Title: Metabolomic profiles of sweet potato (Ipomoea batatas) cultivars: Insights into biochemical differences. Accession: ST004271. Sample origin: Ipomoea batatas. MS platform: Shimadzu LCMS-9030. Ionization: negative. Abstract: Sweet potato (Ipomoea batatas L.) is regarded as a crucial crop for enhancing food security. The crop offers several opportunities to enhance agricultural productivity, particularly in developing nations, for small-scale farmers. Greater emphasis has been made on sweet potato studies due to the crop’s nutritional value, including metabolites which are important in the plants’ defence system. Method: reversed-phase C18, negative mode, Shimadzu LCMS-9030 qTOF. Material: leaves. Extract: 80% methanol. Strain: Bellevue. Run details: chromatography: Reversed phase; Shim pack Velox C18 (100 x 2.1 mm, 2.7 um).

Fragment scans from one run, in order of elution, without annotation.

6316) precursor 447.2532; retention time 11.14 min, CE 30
# m/z,intensidad
279.2327,100

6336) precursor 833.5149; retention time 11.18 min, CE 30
# m/z,intensidad
833.5198,100

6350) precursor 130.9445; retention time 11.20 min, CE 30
# m/z,intensidad
100.9317,100

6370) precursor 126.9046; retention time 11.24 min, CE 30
# m/z,intensidad
126.9035,100

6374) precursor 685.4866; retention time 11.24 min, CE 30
# m/z,intensidad
198.8077,13
255.2327,31
278.3098,6
279.2327,100

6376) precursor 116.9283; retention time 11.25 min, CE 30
# m/z,intensidad
100.9271,100

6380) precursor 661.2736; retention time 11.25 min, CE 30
# m/z,intensidad
152.9932,58
165.8211,17
171.0065,100
255.2298,39

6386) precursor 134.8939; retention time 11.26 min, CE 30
# m/z,intensidad
109.0588,100

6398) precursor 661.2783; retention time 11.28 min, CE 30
# m/z,intensidad
152.9953,100
171.0077,94
284.7225,29

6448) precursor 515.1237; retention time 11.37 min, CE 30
# m/z,intensidad
135.0454,80
179.0362,66
191.0541,100
419.7781,17

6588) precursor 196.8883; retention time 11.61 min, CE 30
# m/z,intensidad
152.8951,100

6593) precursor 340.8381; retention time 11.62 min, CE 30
# m/z,intensidad
137.0194,100

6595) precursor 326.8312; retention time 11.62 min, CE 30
# m/z,intensidad
102.9476,100

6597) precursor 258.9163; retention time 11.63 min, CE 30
# m/z,intensidad
102.9489,100

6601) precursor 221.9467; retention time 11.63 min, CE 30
# m/z,intensidad
101.9403,100

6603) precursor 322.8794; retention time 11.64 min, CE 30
# m/z,intensidad
102.9484,100
272.0237,21

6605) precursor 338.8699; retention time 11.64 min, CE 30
# m/z,intensidad
174.8780,100

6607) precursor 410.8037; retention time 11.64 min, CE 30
# m/z,intensidad
244.9095,100

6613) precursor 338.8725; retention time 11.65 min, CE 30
# m/z,intensidad
130.8884,100

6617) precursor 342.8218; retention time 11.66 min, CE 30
# m/z,intensidad
152.8944,100

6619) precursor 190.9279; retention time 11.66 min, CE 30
# m/z,intensidad
100.2426,26
100.9329,53
102.9487,100

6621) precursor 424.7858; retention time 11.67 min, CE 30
# m/z,intensidad
206.8482,80
250.8399,100

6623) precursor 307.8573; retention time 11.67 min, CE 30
# m/z,intensidad
173.8703,100

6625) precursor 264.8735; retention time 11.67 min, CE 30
# m/z,intensidad
152.8938,100

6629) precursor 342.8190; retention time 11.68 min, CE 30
# m/z,intensidad
152.8942,100

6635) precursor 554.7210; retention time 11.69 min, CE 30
# m/z,intensidad
190.7302,100

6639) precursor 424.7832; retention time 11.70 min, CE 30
# m/z,intensidad
206.8488,100

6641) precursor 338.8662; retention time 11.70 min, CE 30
# m/z,intensidad
102.9489,100
118.9427,48

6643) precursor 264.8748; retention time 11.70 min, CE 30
# m/z,intensidad
152.8953,100

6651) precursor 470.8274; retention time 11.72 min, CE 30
# m/z,intensidad
218.8707,100

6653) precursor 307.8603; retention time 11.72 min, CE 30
# m/z,intensidad
101.9399,100
129.8803,50
173.8722,54

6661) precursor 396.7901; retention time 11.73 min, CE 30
# m/z,intensidad
197.1471,100

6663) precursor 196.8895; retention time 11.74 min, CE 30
# m/z,intensidad
152.8965,100

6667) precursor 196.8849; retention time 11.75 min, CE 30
# m/z,intensidad
152.8956,100

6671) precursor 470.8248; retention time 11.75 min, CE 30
# m/z,intensidad
146.9378,100

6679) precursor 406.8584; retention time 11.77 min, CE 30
# m/z,intensidad
146.9395,100

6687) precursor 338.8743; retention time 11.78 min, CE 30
# m/z,intensidad
174.8793,100

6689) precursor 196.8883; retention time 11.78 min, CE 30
# m/z,intensidad
152.8939,100

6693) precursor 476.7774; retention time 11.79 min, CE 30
# m/z,intensidad
352.7992,100

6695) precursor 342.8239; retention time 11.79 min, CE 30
# m/z,intensidad
152.8944,100
208.8374,41

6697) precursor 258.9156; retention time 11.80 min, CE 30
# m/z,intensidad
102.9480,100

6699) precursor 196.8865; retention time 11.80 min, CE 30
# m/z,intensidad
152.8951,100

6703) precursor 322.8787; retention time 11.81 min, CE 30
# m/z,intensidad
102.9481,100

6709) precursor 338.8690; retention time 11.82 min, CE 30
# m/z,intensidad
102.9475,100
172.8624,32
174.8789,63

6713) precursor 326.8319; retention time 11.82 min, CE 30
# m/z,intensidad
136.9098,100

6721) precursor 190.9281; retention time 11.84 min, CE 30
# m/z,intensidad
100.9323,54
102.9484,100

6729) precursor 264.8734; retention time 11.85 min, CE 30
# m/z,intensidad
152.8953,100

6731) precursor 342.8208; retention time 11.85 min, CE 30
# m/z,intensidad
152.8942,100
208.8390,24

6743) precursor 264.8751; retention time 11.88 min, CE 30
# m/z,intensidad
152.8958,100

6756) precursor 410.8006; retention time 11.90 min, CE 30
# m/z,intensidad
358.6534,100

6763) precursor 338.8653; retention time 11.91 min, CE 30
# m/z,intensidad
102.9471,100
